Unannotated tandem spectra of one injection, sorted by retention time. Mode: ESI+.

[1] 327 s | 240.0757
#m/e  I %
136.058  62
137.058  100
139.899  31
142.949  35
179.815  57
203.232  64
229.761  61
230.023  54

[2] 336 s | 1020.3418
#m/e  I %
215.969  6
275.990  79
287.989  8
288.997  6
299.989  7
318.000  7
360.010  7
378.020  100
534.186  13
535.194  6
540.072  8
575.212  5
576.195  42
696.237  38

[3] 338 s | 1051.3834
#m/e  I %
681.272  27
843.324  100
1005.376  16

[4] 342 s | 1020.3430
#m/e  I %
275.989  77
287.989  5
288.997  8
299.989  7
317.999  6
378.020  100
534.185  14
535.193  6
540.073  7
552.195  5
575.212  7
576.195  39
696.237  39
697.246  6

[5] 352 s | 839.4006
#m/e  I %
148.022  6
148.027  6
148.032  9
148.039  11
148.044  5
148.049  5
175.146  4
239.207  4
451.316  6
469.326  100
487.337  15
567.374  4
634.767  4
823.290  4

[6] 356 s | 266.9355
#m/e  I %
141.021  10
148.035  11
159.031  23
174.899  8
185.010  50
192.909  22
203.020  100
208.025  13
210.919  15
220.903  43
221.031  30
226.036  47
238.914  13
243.919  19

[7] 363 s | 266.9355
#m/e  I %
141.021  17
148.034  11
159.031  20
185.010  54
192.909  23
202.893  10
203.020  100
208.026  11
210.919  19
220.903  54
221.030  30
226.036  45
238.914  13
243.919  25

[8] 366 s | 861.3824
#m/e  I %
148.023  9
148.029  12
148.034  23
148.040  13
148.045  12
148.051  10
199.019  14
375.050  28
454.479  7
491.309  9
509.318  100
685.348  87
829.063  8
861.379  100

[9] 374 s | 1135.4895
#m/e  I %
148.020  14
148.025  19
148.031  16
148.037  42
148.042  18
148.048  18
189.161  31
217.156  15
407.327  55
453.332  73
471.341  15
579.361  100
597.374  95
765.415  23

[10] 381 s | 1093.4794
#m/e  I %
175.146  11
189.162  26
217.156  13
407.326  37
425.337  8
453.332  45
561.351  22
579.362  87
597.372  100
615.380  8
737.382  47
755.392  15
773.403  10
791.414  8

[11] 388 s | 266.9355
#m/e  I %
141.020  14
159.031  19
174.899  12
185.010  45
192.909  28
203.020  100
208.026  11
210.919  19
220.903  64
221.031  29
225.908  10
226.036  56
238.914  15
243.919  23

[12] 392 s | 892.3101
#m/e  I %
173.959  6
185.959  6
247.958  18
451.316  7
469.326  27
552.247  20
570.259  11
582.257  100
593.273  9
600.268  63
613.275  12
623.284  48
626.284  8
716.279  43

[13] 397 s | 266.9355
#m/e  I %
141.021  16
159.031  17
185.010  48
192.909  27
202.893  11
203.020  100
208.026  14
210.919  22
220.903  74
221.031  29
226.036  53
238.914  14
243.919  30
266.935  11

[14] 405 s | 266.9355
#m/e  I %
141.021  16
148.035  14
159.031  17
185.010  45
192.909  27
202.893  13
203.020  100
208.026  15
210.919  25
220.903  74
221.031  30
226.036  42
238.914  18
243.919  27

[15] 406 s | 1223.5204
#m/e  I %
175.146  13
189.161  32
217.156  18
257.078  6
389.316  9
407.326  55
453.331  79
471.342  18
561.351  8
579.362  100
597.372  54
615.382  8
853.444  56
871.455  11

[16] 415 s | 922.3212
#m/e  I %
289.969  7
407.326  6
453.331  93
471.342  9
566.263  100
579.271  10
584.273  44
597.281  6
607.290  36
656.295  9
682.272  9
700.284  26
718.295  8
876.314  33

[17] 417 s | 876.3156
#m/e  I %
148.032  11
148.039  11
148.046  9
453.331  100
471.340  15
566.263  93
579.270  10
584.273  40
592.277  8
597.281  8
607.289  36
682.272  10
700.283  21
876.314  11

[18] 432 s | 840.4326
#m/e  I %
148.020  4
148.025  4
148.030  4
148.036  10
148.041  4
148.047  5
435.321  7
453.331  100
469.327  7
470.329  21
471.342  4
487.335  4
488.338  7
647.373  8

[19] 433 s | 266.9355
#m/e  I %
141.021  17
159.031  17
185.010  44
192.909  31
202.893  15
203.020  100
208.025  17
210.919  21
220.903  77
221.031  31
226.036  55
238.914  16
243.919  41
266.935  16

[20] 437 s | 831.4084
#m/e  I %
148.023  9
148.028  12
148.033  21
148.040  14
148.045  14
148.050  10
199.019  20
375.049  50
389.360  8
479.344  45
520.369  12
655.374  88
680.861  9
831.406  100

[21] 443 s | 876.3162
#m/e  I %
247.958  23
266.258  22
312.241  18
362.784  17
379.236  18
453.332  50
507.251  20
525.261  21
526.670  18
566.263  100
630.659  19
691.175  22
700.284  27
819.776  17

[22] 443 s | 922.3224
#m/e  I %
148.017  14
148.023  16
148.029  17
148.035  36
148.041  17
148.047  18
148.053  15
453.331  83
566.262  100
584.274  29
607.291  21
700.281  25
876.315  26
881.319  17

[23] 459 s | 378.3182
#m/e  I %
148.019  4
148.024  6
148.030  7
148.035  15
148.041  6
148.047  6
148.052  6
242.243  4
248.042  4
256.020  3
267.821  4
286.271  30
301.179  4
378.317  100

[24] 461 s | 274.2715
#m/e  I %
166.944  6
184.954  5
189.959  1
194.938  21
196.109  2
209.962  2
212.235  12
212.949  13
217.954  12
232.978  2
235.964  3
256.261  5
258.980  4
274.271  100

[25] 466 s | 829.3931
#m/e  I %
148.022  3
148.027  4
148.032  3
148.039  6
148.044  3
148.049  3
199.019  14
217.029  5
357.039  4
375.049  23
393.060  4
437.335  2
653.358  10
829.390  100

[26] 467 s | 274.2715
#m/e  I %
166.944  18
184.954  11
189.959  3
194.938  49
196.110  4
207.970  3
209.962  5
212.949  32
217.954  32
232.978  6
235.964  7
256.261  7
258.980  8
274.271  100

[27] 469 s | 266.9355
#m/e  I %
141.021  14
148.034  15
159.031  17
185.010  48
192.909  45
203.020  91
210.919  30
215.924  14
220.903  100
221.031  38
226.036  44
238.913  19
243.919  49
266.935  18

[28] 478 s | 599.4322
#m/e  I %
175.131  100
175.861  7
233.172  42
259.749  8
280.178  9
291.214  8
309.224  9
401.359  8
412.812  9
501.111  8
519.506  8
524.227  8
550.501  8
599.435  7

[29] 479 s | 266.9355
#m/e  I %
148.035  16
185.010  44
192.909  45
202.893  15
203.020  79
210.919  27
215.925  16
220.903  100
221.031  30
226.036  55
226.156  20
238.914  23
243.919  40
266.935  20

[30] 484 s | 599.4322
#m/e  I %
175.131  100
227.927  20
229.247  23
233.172  60
300.021  20
304.275  19
322.911  19
415.478  23
467.992  20
469.980  20
496.092  20
510.136  20
572.606  19
595.188  19

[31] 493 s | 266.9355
#m/e  I %
174.898  16
185.010  34
192.909  47
202.893  18
203.020  66
210.919  27
220.903  100
221.030  25
225.909  17
226.036  52
226.156  18
238.914  14
243.919  45
266.934  25

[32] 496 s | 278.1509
#m/e  I %
148.033  18
148.040  16
148.047  11
169.931  64
192.946  17
203.936  16
213.920  100
214.109  22
231.930  19
232.119  43
236.936  97
254.946  13
255.134  24
278.150  14

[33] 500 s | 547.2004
#m/e  I %
148.040  15
219.020  38
220.027  32
221.036  45
270.981  32
300.007  18
345.098  18
360.121  40
376.037  63
378.131  45
392.195  25
393.064  36
529.267  48
547.199  100

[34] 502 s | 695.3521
#m/e  I %
137.058  3
221.009  21
239.020  16
262.036  9
344.149  11
390.154  100

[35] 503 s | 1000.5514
#m/e  I %
221.009  16
239.020  12
262.035  7
344.149  8
390.154  100
695.350  5

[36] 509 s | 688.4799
#m/e  I %
131.069  100
175.131  7
189.110  12
233.172  4
247.151  7
305.192  4
671.450  7
688.478  14

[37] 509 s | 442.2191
#m/e  I %
121.063  100
148.021  11
148.028  13
148.034  28
148.041  20
148.048  16
148.054  11
175.131  8
233.173  7
271.093  18
273.073  44
401.169  17
425.306  15
442.218  9

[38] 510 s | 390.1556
#m/e  I %
137.058  16
154.109  7
169.827  7
221.009  50
226.108  19
229.275  13
239.020  31
262.035  26
284.291  73
324.174  11
328.317  25
344.150  27
355.974  12
390.154  100

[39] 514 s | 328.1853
#m/e  I %
185.193  4
214.804  4
235.893  12
240.872  8
240.907  10
247.007  6
258.907  8
263.862  8
263.887  22
286.903  14
287.160  13
304.847  8
306.823  7
328.184  100

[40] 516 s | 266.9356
#m/e  I %
185.010  29
192.909  34
202.893  21
203.020  59
210.920  28
215.924  22
220.903  100
221.030  17
225.909  22
226.036  47
226.156  26
238.914  21
243.919  62
266.935  26

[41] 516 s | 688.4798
#m/e  I %
131.069  100
148.020  13
148.026  22
148.032  22
148.038  32
148.044  17
148.050  17
175.131  13
189.110  12
305.193  10
305.276  10
454.542  11
638.760  10
688.479  23

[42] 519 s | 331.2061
#m/e  I %
226.109  14
244.119  2
249.124  5
253.924  1
255.042  1
259.963  1
263.886  1
267.134  4
269.244  1
285.935  1
289.888  1
300.339  1
312.701  1
331.205  100

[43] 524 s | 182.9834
#m/e  I %
131.973  28
138.993  4
141.957  12
141.982  100
148.035  3
154.988  73
159.967  8
182.983  19

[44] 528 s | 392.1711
#m/e  I %
137.058  7
149.022  100
150.025  45
167.032  7
183.923  4
221.010  8
239.020  7
262.035  13
346.165  4
392.171  15

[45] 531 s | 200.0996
#m/e  I %
125.960  8
128.949  17
130.965  6
135.944  37
135.969  15
137.986  100
146.960  8
148.975  6
153.954  29
158.959  55
158.984  44
169.975  25
171.991  4
176.970  21

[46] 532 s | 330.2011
#m/e  I %
139.881  3
159.848  5
175.906  10
210.807  5
220.904  7
226.808  7
232.249  7
237.890  9
237.905  28
260.921  25
265.884  8
265.901  8
288.916  8
330.200  100

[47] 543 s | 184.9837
#m/e  I %
120.964  42
125.971  7
125.985  6
135.989  4
139.986  75
140.994  100
143.979  59
144.136  5
159.004  4
161.968  11
167.010  8
181.795  4
182.020  9
184.983  16

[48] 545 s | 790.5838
#m/e  I %
148.021  8
148.027  11
148.032  13
148.038  20
148.043  10
148.049  9
158.115  8
175.131  100
233.172  54
291.213  23
349.254  12
465.336  8
773.557  11
790.579  62

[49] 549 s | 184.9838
#m/e  I %
120.964  33
125.058  3
125.971  4
125.985  9
139.986  73
140.994  100
142.982  4
143.979  57
161.967  7
167.011  5
182.020  7
184.983  13

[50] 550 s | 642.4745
#m/e  I %
286.911  6
294.291  5
307.259  14
325.270  100
338.040  6
341.129  6
343.281  18
348.697  6
445.908  7
464.347  6
469.281  6
546.705  6
575.562  6
589.425  9

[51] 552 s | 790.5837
#m/e  I %
175.131  100
233.172  54
289.765  13
291.213  29
304.075  11
345.374  12
349.253  15
450.255  12
466.437  11
515.590  13
571.334  12
603.323  13
692.087  13
790.581  51

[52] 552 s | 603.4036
#m/e  I %
148.015  5
148.021  6
148.027  8
148.033  14
148.040  11
148.046  9
148.052  6
148.058  4
340.711  4
409.341  5
418.464  4
440.002  4
450.209  4
603.403  100

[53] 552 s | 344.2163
#m/e  I %
170.141  10
182.934  10
201.063  9
218.148  11
220.137  6
225.128  11
270.043  9
283.260  27
283.771  11
302.911  12
303.154  12
311.928  10
320.904  10
344.216  100

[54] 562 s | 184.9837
#m/e  I %
120.964  39
121.100  4
125.985  4
139.986  70
140.994  100
143.979  58
144.137  5
161.967  8
167.011  4
170.107  4
182.020  7
184.983  12

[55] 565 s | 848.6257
#m/e  I %
140.952  11
158.116  13
175.131  100
207.207  11
233.172  39
291.214  16
544.652  11
681.044  11
717.527  11
755.106  11
781.658  11
783.523  12
801.299  11
848.625  69

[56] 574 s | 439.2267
#m/e  I %
148.022  4
148.029  5
148.034  8
148.040  5
148.045  5
148.050  4
169.800  3
225.796  3
323.108  3
324.039  3
327.698  3
379.168  21
427.095  3
439.226  100

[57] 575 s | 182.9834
#m/e  I %
131.973  22
138.994  3
141.957  9
141.982  100
154.988  66
159.967  6
182.983  16

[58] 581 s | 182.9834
#m/e  I %
131.973  21
138.994  4
141.957  9
141.982  100
154.988  65
159.967  6
182.983  15

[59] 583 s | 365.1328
#m/e  I %
148.023  12
148.029  15
148.034  26
148.040  17
148.045  17
148.051  10
196.022  8
255.098  7
270.991  7
296.851  8
335.678  6
341.176  7
355.759  6
365.133  100

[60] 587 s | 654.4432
#m/e  I %
180.136  6
259.093  15
271.094  11
273.109  100
356.107  6
406.783  6
440.239  12
451.206  6
471.039  6
476.233  6
484.893  6
501.319  6
594.543  6
609.382  7

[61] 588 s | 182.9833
#m/e  I %
131.973  26
138.994  6
141.957  11
141.982  100
154.988  82
159.967  7
182.983  22

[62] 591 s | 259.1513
#m/e  I %
129.017  100
148.018  6
148.025  7
148.031  10
148.037  14
148.044  9
148.050  6
166.977  11
171.114  5
185.078  12
194.971  13
212.982  7
217.987  17
259.147  9

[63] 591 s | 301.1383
#m/e  I %
130.910  5
135.036  4
155.830  5
155.858  6
186.772  5
187.109  17
202.815  7
208.998  11
236.084  6
240.229  16
282.849  11
301.138  100

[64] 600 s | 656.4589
#m/e  I %
148.021  6
148.027  9
148.032  10
148.039  12
148.044  10
148.050  7
241.083  7
259.093  30
271.093  39
273.109  100
440.238  7
442.254  21
535.739  5
611.400  7

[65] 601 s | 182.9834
#m/e  I %
131.973  33
138.994  6
141.957  12
141.982  60
154.988  100
159.967  10
182.983  24

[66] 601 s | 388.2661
#m/e  I %
137.058  5
139.001  28
157.011  100
198.037  4
213.073  55
217.954  5
252.729  4
269.135  8
271.143  4
301.753  4
320.760  4
323.137  5
357.102  4
371.666  4

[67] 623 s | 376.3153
#m/e  I %
148.017  3
148.022  4
148.028  5
148.034  11
148.040  8
148.046  5
148.052  4
148.057  3
189.803  3
211.108  2
280.758  3
358.791  2
359.886  3
376.314  100

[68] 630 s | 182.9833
#m/e  I %
131.973  28
138.994  7
141.957  13
141.982  15
154.988  100
159.967  9
182.983  24

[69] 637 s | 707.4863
#m/e  I %
133.096  1
148.022  1
148.028  1
148.034  2
148.041  2
148.047  2
148.053  1
263.233  1
331.307  1
359.302  3
377.312  12
378.296  5
395.322  6
707.485  100

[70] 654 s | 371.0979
#m/e  I %
266.996  4
268.975  12
285.006  100
299.058  16
303.017  16
308.022  8
326.033  7
355.066  83

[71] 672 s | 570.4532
#m/e  I %
133.084  61
148.022  5
148.028  6
148.033  10
148.040  7
148.046  6
148.051  4
177.110  25
221.135  6
283.172  7
327.197  4
371.223  100
553.425  6
570.451  28

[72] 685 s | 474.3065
#m/e  I %
431.251  2
441.271  4
456.295  5
459.282  49
474.306  100

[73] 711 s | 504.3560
#m/e  I %
223.787  19
272.259  18
291.111  32
313.933  21
319.103  23
347.173  100
375.168  69
403.235  70
431.229  37
459.297  60
463.316  29
463.371  26
487.290  30
504.351  84

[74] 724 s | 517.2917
#m/e  I %
175.973  3
193.983  1
216.999  2
244.035  11
285.061  1
311.088  1
312.096  1
517.291  100

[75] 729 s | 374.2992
#m/e  I %
135.002  1
151.948  1
159.012  1
222.255  2
226.152  1
271.192  2
311.931  2
317.955  1
329.288  2
333.925  2
374.299  100

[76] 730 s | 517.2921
#m/e  I %
175.973  2
188.956  1
193.983  1
216.999  2
244.035  11
285.061  2
311.089  1
312.096  2
517.290  100

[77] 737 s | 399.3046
#m/e  I %
189.780  1
204.811  1
206.758  1
290.293  1
304.695  1
344.155  1
351.204  1
356.199  1
399.303  100

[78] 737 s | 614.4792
#m/e  I %
133.084  93
148.028  13
148.033  22
148.040  19
148.045  14
148.051  11
177.110  33
221.136  12
299.058  23
300.059  13
301.056  23
357.064  18
415.249  100
614.480  35

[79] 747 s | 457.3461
#m/e  I %
148.022  2
148.028  2
148.034  4
148.040  3
148.046  2
148.051  2
220.755  1
232.254  1
247.252  1
259.035  1
273.944  1
287.272  1
457.344  100

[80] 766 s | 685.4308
#m/e  I %
225.040  5
239.092  5
299.058  5
336.184  5
355.068  5
359.024  14
360.025  11
398.204  5
429.084  7
430.085  10
475.324  5
477.011  5
539.058  5
685.429  100

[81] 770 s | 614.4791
#m/e  I %
133.084  78
148.020  12
148.026  14
148.031  14
148.038  26
148.043  11
148.049  11
177.110  32
221.135  7
327.198  9
371.225  7
415.249  100
512.383  8
614.478  52

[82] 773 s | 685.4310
#m/e  I %
148.019  7
148.025  9
148.030  8
148.036  20
148.042  7
148.048  8
239.092  8
355.066  9
356.065  7
359.024  10
360.025  8
429.083  8
430.084  11
685.429  100

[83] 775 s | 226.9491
#m/e  I %
158.962  100
185.105  95
197.105  48
209.162  50
212.128  66

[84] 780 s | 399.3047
#m/e  I %
165.857  1
172.045  1
178.953  1
209.234  1
257.829  1
261.254  1
296.032  1
329.114  1
399.303  100

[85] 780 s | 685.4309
#m/e  I %
148.021  8
148.027  11
148.032  11
148.039  15
148.044  11
148.050  7
148.056  6
355.065  7
359.025  8
360.025  7
429.084  6
430.085  12
590.277  5
685.429  100

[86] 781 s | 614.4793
#m/e  I %
133.084  95
148.020  13
148.026  18
148.032  15
148.038  30
148.044  18
148.050  11
177.110  36
371.224  14
415.249  100
537.597  10
582.534  9
596.775  11
614.479  33

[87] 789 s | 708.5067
#m/e  I %
383.136  6
439.198  32
495.261  100
551.323  72
607.385  65
663.447  89
708.500  10

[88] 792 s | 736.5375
#m/e  I %
143.092  9
219.147  9
235.975  9
439.198  30
444.318  10
495.260  100
551.321  74
607.384  67
659.296  11
663.446  95
697.436  10
716.658  9
733.763  11
736.536  27

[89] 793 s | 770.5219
#m/e  I %
226.949  7
269.255  4
383.137  9
439.199  32
461.505  4
495.261  100
495.909  4
505.149  4
538.494  4
551.323  68
607.385  65
663.447  91
685.428  35
768.383  4

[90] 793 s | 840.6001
#m/e  I %
148.027  4
148.032  5
148.039  5
148.044  4
178.157  100
439.199  17
495.261  50
551.323  31
607.385  33
663.446  41

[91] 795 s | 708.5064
#m/e  I %
383.136  6
439.199  29
495.261  100
551.323  66
607.385  67
663.447  98
708.504  10

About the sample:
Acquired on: Orbitrap Fusion
Preparation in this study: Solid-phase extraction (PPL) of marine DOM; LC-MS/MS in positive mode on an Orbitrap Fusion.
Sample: run type: pooled QC; method: positive mode MS2, Orbitrap Fusion
Project: DOM Interlab-LCMS 2021 - lab20
Tags: DOM, Inter-Lab study
Repository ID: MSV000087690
